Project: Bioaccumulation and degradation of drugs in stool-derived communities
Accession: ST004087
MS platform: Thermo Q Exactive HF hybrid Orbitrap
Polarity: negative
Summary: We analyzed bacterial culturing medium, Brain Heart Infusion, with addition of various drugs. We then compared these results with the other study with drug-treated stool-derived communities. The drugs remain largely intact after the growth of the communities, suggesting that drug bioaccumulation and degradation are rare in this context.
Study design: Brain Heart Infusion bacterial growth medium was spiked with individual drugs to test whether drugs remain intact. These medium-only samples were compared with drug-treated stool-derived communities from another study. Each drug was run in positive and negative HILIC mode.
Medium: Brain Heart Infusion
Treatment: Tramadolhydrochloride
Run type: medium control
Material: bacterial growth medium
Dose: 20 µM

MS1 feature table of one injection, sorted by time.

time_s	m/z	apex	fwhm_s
156	72.992	1.8e5	5
156	84.006	1.5e5	3
156	188.092	1.3e6	3
156	205.065	1.0e6	2
156	353.157	7.6e5	2
156	228.062	7.3e5	2
156	704.309	5.9e5	2
156	774.332	5.6e5	3
156	452.252	1.8e5	2
157	640.331	1.2e6	2
157	447.192	1.0e6	3
157	292.131	5.2e5	2
157	308.125	2.3e5	2
157	241.081	2.2e5	2
157	335.146	2.1e5	2
157	302.172	9.0e5	5
157	576.235	7.2e5	2
157	435.200	4.6e5	2
157	104.034	3.6e5	5
157	399.273	2.5e5	3
157	283.055	2.4e5	2
157	473.153	2.4e5	3
157	233.078	2.2e5	2
157	373.123	2.1e5	2
157	60.766	2.0e5	2
157	300.156	1.6e5	3
157	431.142	1.3e6	1
157	185.056	8.0e5	2
157	475.205	7.7e5	2
157	351.105	6.2e5	2
157	261.073	5.5e5	2
157	329.060	3.5e5	2
157	129.103	3.4e5	3
157	407.167	3.0e5	3
157	64.783	2.6e5	3
157	64.782	2.6e5	3
157	153.066	2.2e5	2
157	244.059	2.0e5	2
157	333.973	1.8e5	2
157	141.066	1.8e5	2
158	433.194	4.1e5	2
158	275.071	7.1e5	3
158	854.428	4.9e5	2
158	204.051	2.7e5	9
158	406.183	2.3e5	3
158	301.130	1.8e5	2
159	395.131	8.4e5	3
159	331.113	6.2e5	2
159	435.246	6.1e5	1
159	242.126	4.1e5	2
159	439.193	3.7e5	2
159	277.123	2.9e5	2
159	576.271	2.8e5	2
159	327.168	2.4e5	4
159	474.221	2.4e5	2
159	289.160	2.3e5	2
159	364.199	1.7e5	2
159	315.094	1.3e6	2
159	436.157	1.1e6	2
159	209.066	8.4e5	5
159	355.199	7.5e5	2
159	353.048	3.7e5	3
159	163.024	3.3e5	5
159	401.204	2.9e5	8
159	372.139	2.5e5	2
159	218.116	1.8e5	2
160	156.066	1.5e6	3
160	438.210	1.4e6	2
160	387.061	1.0e6	2
160	281.114	9.6e5	2
160	130.061	9.0e5	2
160	383.168	8.7e5	2
160	332.183	7.5e5	2
160	171.040	7.1e5	2
160	179.731	6.5e5	2
160	131.034	6.3e5	2
160	178.384	5.9e5	2
160	454.205	5.6e5	2
160	144.029	5.4e5	2
160	424.032	4.7e5	2
160	191.003	4.4e5	4
160	349.162	3.8e5	12
160	202.035	3.3e5	3
160	223.028	2.7e5	2
160	187.072	2.6e5	3
160	219.051	2.5e5	2
160	261.979	2.3e5	3
160	462.258	2.2e5	2
160	341.183	2.0e5	2
160	429.163	1.5e5	3
160	412.220	1.6e6	3
160	348.123	1.3e6	2
160	316.115	1.3e6	3
160	424.194	1.3e6	3
160	227.104	1.2e6	3
160	229.046	1.1e6	2
160	626.299	1.1e6	2
160	278.981	9.2e5	3
160	354.141	8.0e5	2
160	329.183	8.0e5	3
160	265.095	6.9e5	2
160	347.166	5.2e5	2
160	243.018	4.2e5	3
160	376.136	4.1e5	3
160	333.016	3.9e5	2
160	417.199	3.8e5	8
160	275.089	3.8e5	4
160	218.103	3.4e5	1
160	89.779	3.3e5	2
160	385.173	3.3e5	2
160	443.215	3.2e5	3
160	496.179	3.1e5	2
160	245.078	3.1e5	8
160	89.781	2.9e5	2
160	526.253	2.9e5	2
160	393.152	2.8e5	2
160	529.264	2.6e5	2
160	473.225	2.4e5	3
160	269.052	2.2e5	2
160	246.062	2.1e5	4
160	389.130	2.0e5	3
160	357.104	1.9e5	2
160	134.894	1.3e5	2
160	525.232	1.3e6	2
160	279.099	1.2e6	2
160	278.125	1.2e6	4
160	330.077	1.1e6	2
160	470.152	1.1e6	2
160	410.131	9.7e5	2
160	522.231	8.9e5	2
160	399.188	8.4e5	2
160	262.087	7.3e5	2
160	196.073	7.3e5	2
160	458.188	6.3e5	3
160	130.050	6.2e5	4
160	284.137	6.2e5	2
160	205.035	5.5e5	14
160	314.100	5.2e5	3
160	440.081	5.0e5	2
160	446.142	4.9e5	2
160	431.215	4.4e5	3
160	283.153	4.3e5	2
160	338.136	3.9e5	2
160	284.045	3.5e5	2
160	326.125	3.5e5	2
160	245.183	3.4e5	5
160	410.178	3.2e5	4
160	247.043	2.9e5	2
160	267.072	2.9e5	6
160	232.932	2.7e5	6
160	486.257	2.7e5	3
160	476.237	2.6e5	2
160	312.022	2.1e5	2
160	117.928	1.9e5	5
160	502.253	1.8e5	6
160	192.066	1.8e5	11
161	504.148	1.4e6	2
161	560.240	8.9e5	2
161	155.046	8.8e5	2
161	422.142	6.8e5	1
161	358.125	5.8e5	5
161	484.215	5.1e5	2
161	498.231	4.9e5	2
161	371.266	4.6e5	5
161	272.078	4.6e5	1
161	261.088	3.4e5	2
161	317.098	3.3e5	3
161	573.268	2.9e5	3
161	496.215	2.6e5	3
161	313.115	2.3e5	2
161	321.049	2.2e5	2
161	347.110	2.1e5	3
161	260.089	2.0e5	2
161	222.007	1.9e5	3
161	306.113	1.7e5	3
161	463.205	1.7e5	3
161	225.007	1.7e5	6
161	419.215	1.6e5	4
161	544.263	7.3e5	2
161	191.055	7.2e5	3
161	187.941	4.9e5	6
161	289.141	4.7e5	3
161	269.137	2.9e5	2
161	234.062	2.4e5	3
161	507.231	2.2e5	4
162	526.216	1.1e6	2
162	263.071	1.1e6	2
162	292.140	4.3e5	6
162	495.257	4.2e5	3
162	202.997	3.5e5	3
162	574.273	2.4e5	5
162	421.183	1.5e6	3
162	315.168	1.4e6	5
162	435.189	1.2e6	3
162	226.039	1.2e6	4
162	186.038	6.3e5	2
162	210.991	3.4e5	3
162	458.226	2.8e5	4
162	378.134	2.4e5	2
162	246.111	2.3e5	5
162	300.084	2.0e5	4
162	413.204	1.8e5	3
162	118.411	1.8e5	2
162	173.056	1.7e5	5
162	359.108	1.7e5	2
162	402.199	1.7e5	6
162	342.120	1.7e5	3
162	233.155	1.3e5	11
163	753.380	1.1e6	2
163	298.114	1.1e6	2
163	628.311	9.9e5	3
163	267.099	9.4e5	4
163	72.008	8.7e5	2
163	171.077	7.8e5	2
163	259.091	6.8e5	2
163	476.152	6.4e5	5
163	375.189	5.1e5	5
163	317.136	4.8e5	2
163	191.003	4.2e5	3
163	201.099	3.6e5	2
163	119.047	3.5e5	2
163	396.054	3.3e5	2
163	61.279	3.2e5	4
163	206.067	3.2e5	2
163	262.057	3.0e5	10
163	61.278	2.9e5	2
163	389.204	2.6e5	6
163	206.049	2.4e5	3
163	276.102	2.3e5	2
163	258.979	2.0e5	2
163	358.173	2.0e5	2
163	363.105	1.7e5	2
163	341.183	1.4e5	4
163	94.980	1.5e6	2
163	256.130	1.3e6	2
163	170.990	1.3e6	2
163	309.109	1.2e6	2
163	182.057	9.1e5	2
163	68.995	7.3e5	34
163	331.162	5.9e5	7
163	459.210	3.4e5	4
163	663.300	3.3e5	2
163	266.078	2.9e5	2
163	313.152	2.8e5	2
163	357.178	2.1e5	3
163	472.241	1.9e5	4
163	334.108	1.8e5	4
163	204.088	1.5e5	4
163	382.162	1.4e5	2
163	613.267	1.6e6	2
163	369.043	1.3e6	2
163	295.094	1.2e6	2
163	379.173	6.2e5	5
163	85.028	3.8e5	2
163	294.110	2.8e5	2
163	380.146	2.2e5	3
163	542.163	2.1e5	2
163	115.087	1.8e5	2
163	260.114	1.6e5	2
163	408.142	1.5e5	3
163	238.002	1.4e5	3
163	604.284	1.4e5	2
164	489.203	1.2e6	2
164	811.422	8.4e5	2
164	163.024	7.9e5	2
164	288.120	7.9e5	2
164	385.137	5.8e5	2
164	607.214	5.3e5	2
164	569.294	5.0e5	2
164	866.392	3.7e5	2
164	366.131	3.5e5	2
164	263.107	3.1e5	2
164	470.189	2.0e5	3
164	429.163	1.9e5	4
164	132.066	1.9e5	3
164	420.199	1.7e5	7
164	448.242	1.7e5	3
164	545.259	1.6e5	4
164	217.083	1.5e5	2
164	188.056	3.6e5	2
164	456.210	3.0e5	3
164	660.312	3.0e5	3
164	526.252	2.0e5	3
164	426.065	1.8e5	2
164	165.001	1.7e5	4
164	264.073	1.5e5	7
164	261.073	1.5e5	2
165	543.279	1.3e6	3
165	371.121	5.6e5	2
165	422.178	5.1e5	2
165	336.121	3.6e5	3
165	374.119	3.3e5	3
165	478.192	3.2e5	2
165	296.102	2.9e5	2
165	514.252	2.7e5	3
165	410.106	2.6e5	2
165	352.064	2.3e5	2
165	494.199	1.7e5	3
165	213.088	1.6e5	4
165	530.247	1.6e5	6
165	355.162	1.6e5	2
165	165.079	1.5e5	4
165	658.305	1.5e5	2
165	295.006	1.5e5	2
165	314.136	1.4e5	3
165	372.189	1.4e5	4
165	413.070	1.2e6	2
165	308.126	8.7e5	2
165	317.098	6.7e5	3
165	216.099	3.8e5	3
165	241.131	3.5e5	3
165	566.751	2.9e5	2
165	361.173	2.6e5	4
165	476.216	2.6e5	2
165	323.121	1.8e5	2
165	386.059	1.7e5	2
165	422.070	1.5e5	2
165	91.049	1.4e5	3
165	210.088	1.3e6	2
165	560.258	5.6e5	3
165	357.251	4.5e5	3
165	359.194	3.5e5	8
165	351.141	2.5e5	2
165	197.012	2.4e5	2
165	261.100	2.4e5	3
165	355.235	2.4e5	3
165	657.322	2.3e5	2
165	632.205	1.8e5	2
165	305.018	1.6e5	2
166	209.066	1.2e6	3
166	685.319	1.2e6	2
166	746.357	7.3e5	3
166	341.109	5.7e5	2
166	506.274	5.1e5	2
166	420.236	3.1e5	3
166	324.120	2.8e5	2
166	275.125	2.8e5	5
166	343.235	2.5e5	2
166	165.074	2.2e5	7
166	488.236	1.9e5	7
166	343.126	1.9e5	4
166	445.157	1.5e5	3
166	476.237	1.5e5	4
166	252.018	1.4e5	3
166	284.137	1.4e6	2
166	270.121	6.0e5	2
166	166.034	5.1e5	2
166	251.078	4.4e5	2
166	444.210	4.2e5	4
166	430.194	4.1e5	6
166	716.348	3.3e5	2
166	307.115	2.6e5	3
166	452.179	2.5e5	2
166	473.153	2.4e5	2
166	164.077	2.3e5	2
166	645.311	2.3e5	3
166	366.215	2.1e5	2
166	325.017	2.0e5	2
166	408.172	1.5e5	4
166	357.105	1.4e5	2
166	173.104	1.4e5	2
167	224.023	8.2e5	2
167	691.235	3.8e5	2
167	224.077	3.7e5	2
167	500.237	3.6e5	4
167	385.257	2.8e5	3
167	216.110	2.2e5	2
167	164.001	2.1e5	2
167	521.210	1.8e5	3
167	379.087	1.5e5	2
167	229.083	1.1e6	2
167	428.215	6.7e5	2
167	320.173	5.3e5	3
167	338.184	5.2e5	3
167	572.115	4.0e5	2
167	421.246	2.0e5	2
167	278.088	1.9e5	2
168	517.214	1.3e6	2
168	387.189	9.2e5	2
168	318.131	8.9e5	2
168	263.071	4.2e5	3
168	407.168	4.0e5	8
168	444.174	2.6e5	2
168	353.183	2.6e5	2
168	253.131	1.2e6	2
168	504.148	1.1e6	4
168	431.179	8.0e5	3
168	188.104	6.0e5	2
168	549.089	5.3e5	2
168	180.981	5.1e5	2
168	513.232	4.8e5	2
168	287.136	4.3e5	2
168	278.124	4.1e5	4
168	369.044	3.8e5	2
168	406.183	3.2e5	5
168	303.083	2.9e5	2
168	216.051	2.9e5	6
168	571.274	2.5e5	2
168	101.071	2.3e5	2
168	327.167	2.1e5	2
